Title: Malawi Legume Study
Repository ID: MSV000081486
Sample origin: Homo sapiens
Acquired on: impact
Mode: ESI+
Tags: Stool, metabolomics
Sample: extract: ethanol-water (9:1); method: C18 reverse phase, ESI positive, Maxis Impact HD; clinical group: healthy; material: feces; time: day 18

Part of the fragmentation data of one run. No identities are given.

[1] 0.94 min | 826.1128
146.061 77
188.072 161
205.096 314
413.982 79
455.991 66
491.059 75
619.008 88
622.029 999
623.037 201
705.991 69

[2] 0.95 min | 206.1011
118.066 94
132.081 42
143.076 41
144.079 93
146.060 325
147.065 39
159.091 78
170.062 34
188.071 999
189.075 162

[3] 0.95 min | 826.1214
203.051 128
205.096 320
206.102 83
274.938 117
379.432 85
546.025 85
622.031 999
623.021 208
644.035 88
742.164 88

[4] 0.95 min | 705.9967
84.077 65
372.870 65
393.104 63
471.960 63
600.450 67
602.032 65
615.078 61
644.013 999
645.010 168
705.986 237

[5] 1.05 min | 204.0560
118.061 72
144.088 51
145.075 80
146.065 118
159.036 65
159.091 154
170.958 49
188.072 999
189.075 65
193.079 63

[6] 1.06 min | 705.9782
317.056 60
395.725 81
403.058 69
586.903 60
602.026 147
622.031 66
644.008 999
645.020 207
664.117 57
705.984 252

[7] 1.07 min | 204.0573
117.001 86
117.069 113
118.064 106
130.069 129
132.088 123
139.106 100
146.063 236
160.053 80
170.049 83
188.069 999

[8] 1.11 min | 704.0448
243.936 69
273.111 79
334.978 72
364.046 67
393.971 86
542.993 79
602.013 127
643.849 76
644.008 999
645.021 407

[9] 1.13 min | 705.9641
189.960 51
224.939 53
334.290 68
455.986 71
472.004 62
526.987 62
602.020 82
644.012 999
645.027 88
685.972 115

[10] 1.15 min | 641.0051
125.995 138
248.991 131
353.961 116
377.360 131
401.957 105
478.001 116
574.372 120
602.023 778
603.053 168
641.003 999

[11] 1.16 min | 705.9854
83.021 100
350.967 110
582.012 160
602.038 227
604.949 110
643.938 157
644.014 999
645.013 244
677.975 124
705.977 304

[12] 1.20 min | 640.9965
125.990 66
266.933 90
431.513 96
541.787 101
562.018 130
582.011 72
602.042 191
603.014 104
619.328 80
641.004 999

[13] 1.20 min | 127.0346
82.036 91
82.060 103
84.043 74
84.959 999
102.943 107
102.970 446
116.031 136
120.980 91

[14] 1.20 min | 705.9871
88.112 149
247.931 90
423.926 108
477.992 88
561.945 85
602.024 417
622.028 121
644.007 999
645.014 152
705.985 641

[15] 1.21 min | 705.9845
291.942 51
331.003 51
490.327 54
517.967 73
562.003 72
601.988 47
622.023 94
643.924 77
644.013 999
645.010 134

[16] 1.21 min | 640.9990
172.990 182
237.962 124
247.936 128
260.980 128
298.037 128
317.362 108
328.168 174
582.001 205
602.019 519
641.008 999

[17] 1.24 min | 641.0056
299.730 90
394.961 80
455.969 92
513.962 80
539.999 134
547.497 85
549.151 97
601.855 99
602.020 417
641.007 999

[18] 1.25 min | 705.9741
399.092 60
455.990 93
471.466 54
602.030 126
603.015 90
622.030 104
643.779 52
644.014 999
645.020 127
650.012 139

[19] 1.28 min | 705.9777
344.918 100
378.400 97
448.451 94
573.968 103
602.028 258
622.036 115
639.958 100
641.046 137
644.013 999
645.004 173

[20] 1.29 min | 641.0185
196.951 209
300.908 189
378.439 243
455.988 263
538.007 284
576.871 203
582.008 250
594.745 230
602.023 999
603.021 554

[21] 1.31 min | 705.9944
132.011 92
230.991 76
290.951 84
547.204 84
576.321 89
602.021 179
603.026 76
644.015 999
644.946 97
645.016 142

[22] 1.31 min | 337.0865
127.994 619
218.871 547
224.943 571
241.039 547
251.900 809
260.864 595
309.988 833
329.658 595
331.220 999
332.227 666

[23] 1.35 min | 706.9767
89.104 79
394.120 79
502.432 110
520.807 79
602.021 244
622.019 79
622.231 118
644.009 999
645.017 96
685.979 88

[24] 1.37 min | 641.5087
243.938 171
252.929 250
284.768 121
484.541 133
562.017 142
602.021 999
602.065 142
619.957 166
637.977 133
641.513 266

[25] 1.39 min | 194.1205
98.059 73
98.986 59
133.091 83
135.039 127
136.045 65
166.018 92
170.984 124
190.965 59
191.024 65
194.119 999

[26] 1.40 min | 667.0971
210.922 77
298.949 90
349.966 70
393.971 83
477.989 128
580.115 85
602.003 70
622.027 999
623.042 132
641.000 102

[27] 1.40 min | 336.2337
100.071 268
149.059 422
168.017 288
204.887 237
206.077 268
206.120 773
254.932 288
296.900 309
313.202 258
336.231 999

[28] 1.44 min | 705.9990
477.978 79
542.523 72
567.913 65
602.024 324
603.045 128
622.030 74
629.651 82
643.913 58
644.014 999
645.011 135

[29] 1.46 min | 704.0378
229.017 128
391.037 94
398.027 108
555.048 94
587.860 91
602.022 193
622.040 128
644.008 999
645.012 233
697.969 111

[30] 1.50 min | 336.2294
139.077 45
148.056 50
149.069 57
177.011 42
206.118 673
207.121 200
208.125 72
239.986 48
331.217 62
336.231 999

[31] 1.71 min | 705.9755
86.074 46
455.987 53
479.977 46
601.999 66
644.014 999
644.799 48
645.009 166
657.934 51
685.990 46
705.981 307

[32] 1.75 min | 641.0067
287.952 72
312.975 99
433.980 72
435.979 89
459.978 86
501.982 91
562.005 105
582.019 207
602.024 403
640.999 999

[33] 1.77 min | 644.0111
400.779 15
407.954 18
515.832 16
518.001 16
602.005 65
631.778 20
641.006 116
641.496 30
641.536 18
644.010 999

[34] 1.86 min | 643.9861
286.924 94
313.937 86
410.293 92
453.996 92
474.241 97
517.999 120
602.018 427
619.960 132
641.002 999
641.497 321

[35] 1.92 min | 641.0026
138.054 116
204.972 119
242.912 123
262.888 119
398.970 133
501.020 119
538.000 140
553.970 119
602.026 443
641.007 999

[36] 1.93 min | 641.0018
201.131 254
245.945 200
322.091 194
337.106 194
393.920 224
497.110 230
499.976 254
602.014 999
622.053 230
641.001 799

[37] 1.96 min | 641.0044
269.999 103
278.984 109
309.957 95
311.004 100
542.049 112
566.113 109
582.015 132
602.023 560
603.026 118
641.003 999

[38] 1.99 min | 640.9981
312.190 518
334.155 442
455.978 442
518.774 417
521.545 392
537.208 404
540.003 569
562.007 430
582.016 417
602.031 999

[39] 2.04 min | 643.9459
282.041 213
320.881 213
349.219 187
456.002 297
601.967 182
602.031 707
624.300 192
637.974 198
641.005 999
641.510 713

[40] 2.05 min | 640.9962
126.060 104
254.126 101
276.982 101
328.940 101
332.955 104
474.012 121
509.374 101
540.029 114
602.023 387
641.001 999

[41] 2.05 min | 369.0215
135.116 772
192.239 885
201.174 795
243.945 840
307.727 795
316.942 908
328.747 999
338.011 908
339.223 999
339.732 863

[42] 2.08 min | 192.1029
116.969 113
118.043 113
149.020 127
149.089 185
153.958 96
170.976 219
176.079 96
178.013 106
181.949 110
192.104 999

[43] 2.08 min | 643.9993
312.035 234
432.856 159
479.005 184
561.531 159
582.009 184
602.022 999
603.017 224
641.004 934
641.509 765
641.998 164

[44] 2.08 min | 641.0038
204.088 220
477.998 156
529.058 148
542.005 156
557.576 160
579.203 148
600.726 196
602.014 431
628.727 188
641.009 999

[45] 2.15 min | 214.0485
84.959 77
95.085 80
106.975 86
128.063 83
143.997 183
162.007 80
169.048 83
173.001 95
189.113 103
214.051 999

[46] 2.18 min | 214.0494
84.959 102
93.067 67
125.986 114
143.993 137
162.001 84
163.039 81
181.060 79
185.084 81
203.064 65
214.048 999

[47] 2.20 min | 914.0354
293.018 999
294.020 202
308.984 123
432.097 126
458.869 101
528.818 120
544.412 113
622.093 135
651.867 135
723.498 101

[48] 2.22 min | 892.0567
156.013 89
157.013 49
271.032 525
272.032 162
393.969 48
540.002 81
621.918 41
622.031 999
623.027 142
624.039 38

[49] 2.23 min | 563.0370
156.010 38
271.033 95
293.015 999
294.021 160
295.013 137
311.008 45
363.014 68
448.963 34

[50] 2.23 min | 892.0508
156.012 173
271.032 474
272.032 70
413.974 34
477.994 53
540.008 43
558.022 37
621.960 49
622.028 999
623.027 122

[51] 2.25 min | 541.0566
101.079 72
156.012 704
157.016 119
172.026 67
270.992 75
271.034 999
272.033 202
273.025 179
345.012 70
430.962 70

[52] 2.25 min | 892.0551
156.012 214
271.033 552
272.038 55
273.023 44
287.944 36
540.005 78
558.022 68
621.956 113
622.029 999
623.030 127

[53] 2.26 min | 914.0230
269.887 86
293.016 999
294.019 166
295.015 242
472.459 89
536.992 91
592.994 83
643.995 83
651.810 86
672.169 89

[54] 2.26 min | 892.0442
156.012 288
271.000 69
271.031 407
272.031 48
273.025 54
455.990 47
477.980 66
621.950 134
622.031 999
623.034 143

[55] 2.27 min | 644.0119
371.101 33
393.974 53
482.997 38
541.138 32
582.013 43
602.017 53
640.559 33
641.006 125
641.508 68
644.008 999

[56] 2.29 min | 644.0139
332.919 37
475.046 23
499.035 23
540.191 24
602.024 109
640.810 23
641.005 289
641.512 83
641.733 25
644.010 999

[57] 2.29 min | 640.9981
290.050 205
367.105 218
367.169 205
455.986 265
507.939 245
593.500 298
601.979 258
602.030 999
603.016 258
619.982 212

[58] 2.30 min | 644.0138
211.027 34
214.990 31
236.942 35
254.884 38
446.539 38
518.017 60
602.021 89
603.019 32
641.006 171
644.012 999

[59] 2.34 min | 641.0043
114.104 126
180.008 141
339.230 137
391.731 126
545.260 141
602.025 621
603.025 153
622.027 156
637.975 187
641.006 999

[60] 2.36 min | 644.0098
107.853 53
316.090 57
511.016 51
525.008 56
526.568 73
551.832 53
602.009 98
630.992 47
641.004 103
644.012 999

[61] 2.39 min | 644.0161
135.053 44
312.025 47
385.147 50
435.972 46
452.302 54
602.022 138
641.005 247
641.439 46
641.497 50
644.009 999

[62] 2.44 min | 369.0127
191.962 351
263.941 384
307.996 571
313.945 351
314.097 406
348.001 362
349.008 999
353.183 439
358.012 856
367.155 538

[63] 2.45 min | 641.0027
157.061 185
327.995 185
476.906 201
542.421 222
582.032 196
602.019 840
603.013 185
621.986 211
638.315 180
641.000 999

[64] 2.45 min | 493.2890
112.114 541
139.091 557
155.116 737
198.171 606
225.090 999
237.091 786
265.086 606
452.103 557
464.261 704
476.254 983

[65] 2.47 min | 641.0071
314.184 183
314.995 201
476.923 161
562.002 188
582.021 244
602.028 489
603.451 161
622.053 166
637.963 175
641.001 999

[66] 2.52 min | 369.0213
117.032 516
120.979 467
247.937 999
285.016 467
288.950 580
338.005 758
339.241 660
350.006 467
358.026 580
359.992 516

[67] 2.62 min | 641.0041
436.050 143
455.986 177
509.083 156
538.032 143
575.293 156
582.015 156
602.021 627
622.019 169
632.319 190
641.005 999

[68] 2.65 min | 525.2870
136.009 104
279.214 91
343.109 97
348.898 94
368.976 101
422.485 107
478.215 94
512.957 107
522.325 141
525.294 999

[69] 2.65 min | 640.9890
116.017 166
169.047 166
326.029 239
393.967 183
483.510 200
495.079 222
597.989 166
602.020 999
615.346 172
622.026 172

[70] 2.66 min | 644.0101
215.138 18
264.979 17
290.987 15
561.334 23
602.028 47
641.008 113
641.090 20
641.509 45
641.995 22
644.010 999

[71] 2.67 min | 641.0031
147.063 266
312.997 258
323.966 258
349.021 266
475.989 298
500.961 242
522.210 298
602.026 999
617.969 306
641.005 725

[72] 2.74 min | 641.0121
164.993 622
278.983 688
459.966 491
519.996 639
529.133 639
549.188 819
572.039 541
601.948 541
602.022 999
603.028 606

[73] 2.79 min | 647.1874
327.099 45
350.968 52
356.227 45
460.879 45
483.403 52
549.990 51
565.859 51
613.700 61
644.009 999
645.014 213

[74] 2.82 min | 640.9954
86.090 178
191.960 202
204.971 264
331.085 178
331.956 221
373.042 211
540.001 187
582.020 240
602.022 999
641.004 941

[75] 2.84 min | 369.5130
224.921 716
247.927 679
269.939 999
313.954 679
333.951 679
336.965 754
348.018 698
350.991 754
358.013 679
360.012 698

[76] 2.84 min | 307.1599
123.116 118
136.077 108
138.089 250
164.071 999
182.083 155
208.061 112
229.007 85
264.066 105
274.165 95
305.167 102

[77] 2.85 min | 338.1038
175.994 131
207.065 123
207.885 110
231.991 127
233.068 131
283.157 118
292.082 114
294.115 237
311.117 166
338.106 999

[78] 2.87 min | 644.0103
178.133 38
217.084 37
331.125 42
542.002 62
556.626 42
582.004 40
602.022 105
641.006 183
641.510 118
644.010 999

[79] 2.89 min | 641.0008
163.038 191
328.861 105
428.261 111
455.988 126
480.256 160
517.475 105
602.037 311
622.033 163
630.981 145
641.002 999

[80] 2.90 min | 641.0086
246.913 163
297.995 196
371.969 155
507.501 155
517.097 159
564.964 159
602.026 999
622.020 230
634.282 159
641.005 715

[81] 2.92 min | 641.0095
181.046 152
333.034 186
510.923 169
526.003 157
562.011 394
582.025 152
590.115 165
602.028 271
637.642 207
641.010 999

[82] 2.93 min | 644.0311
147.033 147
183.954 159
230.160 171
240.142 151
515.062 163
601.986 183
602.025 322
622.026 291
641.003 999
641.512 203

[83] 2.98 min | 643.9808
371.965 245
501.161 232
518.006 251
602.012 635
622.017 371
625.766 238
641.006 999
641.525 245
642.048 238
642.412 232

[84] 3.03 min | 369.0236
191.113 836
233.743 775
247.935 693
252.033 693
271.932 958
272.154 897
273.956 877
294.005 999
357.415 734
367.144 795

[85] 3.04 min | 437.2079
155.986 183
180.105 137
215.061 186
231.282 113
237.060 137
308.036 113
315.167 137
331.215 123
365.025 117
437.210 999

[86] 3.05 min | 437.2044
171.961 85
207.114 102
252.975 80
283.066 95
309.761 87
368.019 80
370.181 85
395.027 80
408.120 77
437.210 999

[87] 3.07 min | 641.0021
218.966 132
266.945 157
387.025 153
507.725 136
582.020 183
598.964 183
601.997 200
602.031 565
622.056 280
641.000 999

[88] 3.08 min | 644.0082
132.931 29
202.977 30
286.000 38
428.039 31
539.994 40
602.025 77
622.029 39
641.005 225
641.506 86
644.013 999

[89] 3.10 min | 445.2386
86.099 96
137.060 333
250.141 382
267.172 435
276.032 102
314.059 102
320.905 158
360.104 142
414.826 122
445.243 999

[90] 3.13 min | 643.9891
191.962 299
345.983 299
476.238 316
484.752 265
540.964 282
541.014 282
602.026 819
637.976 504
641.000 999
641.508 461

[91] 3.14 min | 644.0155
204.988 65
393.984 63
456.090 60
533.147 56
569.114 54
602.027 103
622.034 172
641.005 168
641.496 79
644.012 999

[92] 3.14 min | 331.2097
85.120 219
149.056 125
156.009 79
183.207 102
237.910 71
258.930 76
269.194 69
316.298 69
329.193 186
331.210 999

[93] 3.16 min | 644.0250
137.057 181
164.063 211
413.036 199
477.983 199
517.989 211
523.326 199
562.010 223
583.072 211
602.015 993
641.001 999

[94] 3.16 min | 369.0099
93.058 903
231.150 634
271.036 672
273.247 672
323.735 749
327.654 672
338.417 768
348.010 999
348.697 672
349.004 845

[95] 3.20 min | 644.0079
186.133 62
272.938 51
297.229 48
312.056 44
337.108 50
602.023 105
616.746 45
622.024 58
641.010 206
644.011 999

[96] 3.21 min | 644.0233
198.130 237
359.224 171
439.111 245
512.842 171
555.105 215
590.946 175
602.018 355
628.083 197
641.009 999
641.507 701

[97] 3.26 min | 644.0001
511.995 20
536.768 17
560.564 18
602.010 24
602.033 19
622.044 31
636.854 28
641.012 107
641.500 34
644.009 999

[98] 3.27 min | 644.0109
245.014 43
245.936 39
300.124 37
356.211 42
514.504 45
541.181 65
602.028 89
603.031 54
641.013 177
644.012 999

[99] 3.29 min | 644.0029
198.052 65
393.970 94
562.011 98
602.029 200
603.017 150
625.281 90
641.001 215
641.363 70
641.496 89
644.010 999

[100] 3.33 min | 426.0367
124.077 122
156.011 999
311.014 314
313.213 144
329.023 150
329.055 115
331.097 125
379.853 131
397.014 115
426.041 359

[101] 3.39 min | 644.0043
120.074 37
275.969 35
360.081 37
469.000 36
588.233 44
602.020 82
631.177 42
641.010 247
641.505 53
644.012 999

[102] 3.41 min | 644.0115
455.981 34
554.729 35
602.022 79
603.039 35
622.025 48
623.042 39
641.009 152
641.516 53
642.005 73
644.011 999

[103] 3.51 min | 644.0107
152.013 27
421.255 29
470.933 31
507.078 26
525.829 40
602.015 48
614.297 48
641.001 182
641.521 64
644.010 999

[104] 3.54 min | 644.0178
223.124 297
455.986 339
540.790 314
553.470 273
602.038 545
634.969 355
640.913 281
640.997 999
641.344 273
641.506 462

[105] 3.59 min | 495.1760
130.065 999
131.067 162
160.968 91
176.908 85
258.941 85
259.093 99
271.159 99
381.902 135
413.985 88
436.680 140

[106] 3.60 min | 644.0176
237.049 59
284.223 57
460.077 83
554.390 57
597.966 73
602.013 203
641.010 268
641.502 98
642.014 56
644.011 999

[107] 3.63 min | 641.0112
103.050 248
157.101 228
385.134 248
437.946 261
541.014 288
597.746 215
602.021 510
604.640 235
622.035 215
641.006 999

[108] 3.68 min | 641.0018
197.876 492
269.008 507
291.939 403
330.157 432
415.103 432
437.980 999
450.148 403
493.115 447
602.016 715
628.607 566

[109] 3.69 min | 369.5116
175.116 423
185.948 434
229.926 402
247.930 749
319.001 521
339.004 423
348.011 532
348.388 423
349.007 999
358.235 467

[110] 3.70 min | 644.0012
110.070 49
545.430 41
551.731 45
569.387 43
587.490 44
602.025 75
622.028 48
641.009 182
642.009 46
644.009 999

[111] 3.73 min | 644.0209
332.002 259
337.209 267
571.871 282
579.203 244
589.534 267
602.025 999
622.016 328
641.007 877
641.503 305
641.798 297

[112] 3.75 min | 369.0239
223.088 672
234.123 615
243.936 922
256.926 634
292.081 826
301.012 711
317.202 672
339.002 999
340.012 941
356.185 577

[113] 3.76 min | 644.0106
99.984 56
194.122 63
241.041 45
298.094 41
390.084 45
512.312 46
520.233 43
602.029 106
640.998 166
644.010 999

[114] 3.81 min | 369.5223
185.951 538
229.924 679
254.925 474
269.033 538
307.994 577
321.102 461
328.721 500
331.952 666
349.005 999
358.010 628

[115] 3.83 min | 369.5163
100.971 353
118.985 269
212.086 284
235.100 261
246.918 323
304.994 377
309.965 338
347.015 284
348.953 254
358.010 999

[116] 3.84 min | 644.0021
451.702 42
584.067 42
602.021 111
619.064 43
622.024 47
641.005 302
641.094 58
641.509 70
642.248 42
644.008 999

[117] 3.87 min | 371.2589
212.147 359
212.921 333
247.935 658
328.234 384
337.998 444
348.726 521
349.014 785
353.248 999
358.014 717
371.261 922

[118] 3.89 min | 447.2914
131.086 93
180.108 93
211.209 107
345.102 84
361.197 107
368.418 104
373.192 84
377.004 90
419.003 149
447.292 999
